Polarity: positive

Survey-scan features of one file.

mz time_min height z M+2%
255.157 4.78 4.3e3 - -
168.024 4.78 4.1e3 - -
206.190 4.78 3.5e3 - -
315.096 4.80 1.1e4 - -
271.107 4.80 8.8e3 - -
392.178 4.80 6.1e3 - -
385.079 4.80 2.4e4 1 -
272.933 4.80 8.3e3 - -
347.124 4.80 8.0e3 1 -
254.105 4.80 5.4e3 - -
239.085 4.80 3.8e3 - -
353.156 4.83 9.4e3 - -
224.124 4.83 5.6e3 2 -
373.273 4.83 1.6e4 1 -
447.244 4.83 3.7e3 - -
257.975 4.83 3.4e3 - -
82.014 4.84 6.5e3 - -
237.002 4.84 5.2e3 - -
365.276 4.86 3.4e3 - -
277.178 4.88 3.6e3 - -
241.140 4.89 7.8e3 - -
256.954 4.90 3.9e3 - -
171.139 4.90 3.8e3 - -
172.169 4.91 6.6e3 - -
407.240 4.92 9.5e3 1 -
239.966 4.94 8.8e3 - -
282.903 4.94 4.0e3 - -
229.139 4.94 3.5e3 - -
273.955 4.94 3.2e3 - -
605.549 4.94 4.6e3 - -
134.117 4.95 6.0e3 - -
219.898 4.95 4.0e3 - -
344.221 4.97 3.3e3 - -
288.287 4.97 3.3e3 - -
245.080 4.98 8.0e3 - -
245.077 4.98 9.0e3 - -
385.307 4.98 6.1e3 - -
149.023 4.98 4.5e3 - -
236.999 4.99 4.9e3 - -
790.551 5.00 3.5e3 - -
186.185 5.01 4.6e3 - -
288.254 5.01 3.2e3 - -
362.888 5.01 2.4e4 - -
88.952 5.01 2.0e4 - -
188.919 5.01 1.2e4 - -
316.054 5.01 1.2e4 - -
318.875 5.01 1.0e4 - -
231.907 5.01 7.7e3 - -
273.955 5.01 5.6e3 - -
280.094 5.01 5.5e3 - -
100.112 5.01 5.0e3 - -
77.038 5.01 3.9e3 - -
272.936 5.02 8.7e3 - -
255.945 5.02 1.3e4 - -
158.961 5.02 1.0e4 - -
272.257 5.03 3.7e3 - -
126.991 5.04 5.6e3 - -
147.035 5.05 5.0e3 - -
605.553 5.05 4.6e3 - -
282.903 5.05 4.1e3 - -
103.956 5.07 4.0e3 - -
115.962 5.07 4.7e3 - -
273.955 5.07 3.1e3 - -
288.287 5.08 1.1e4 - -
239.969 5.08 8.5e3 - -
229.142 5.08 3.3e3 - -
605.545 5.09 4.7e3 - -
443.233 5.09 4.0e3 1 -
218.977 5.09 3.9e3 - -
116.053 5.11 1.7e4 1 -
215.422 5.11 7.9e3 - -
490.220 5.11 7.6e3 - -
530.192 5.11 5.6e3 1 -
74.097 5.11 5.3e3 - -
282.907 5.11 4.3e3 - -
457.241 5.11 3.4e3 - -
495.227 5.11 1.0e4 1 -
491.455 5.11 8.1e3 - -
433.280 5.13 4.2e3 - -
254.249 5.14 7.6e3 - -
318.105 5.14 1.5e4 1 45
229.139 5.14 3.4e3 - -
147.037 5.15 4.2e3 - -
186.185 5.16 1.2e4 1 -
350.986 5.16 8.2e3 - -
329.004 5.16 4.1e3 - -
251.000 5.16 4.0e3 - -
273.955 5.16 3.2e3 - -
147.035 5.17 5.2e3 - -
327.008 5.17 4.2e3 - -
348.989 5.17 7.4e3 - -
237.002 5.17 4.8e3 - -
327.179 5.18 8.4e3 - -
256.299 5.18 7.8e3 - -
255.945 5.19 1.2e4 - -
282.903 5.19 4.1e3 - -
419.241 5.19 4.8e3 - -
177.954 5.19 4.7e3 - -
289.104 5.19 3.1e3 - -
289.108 5.20 3.2e3 - -
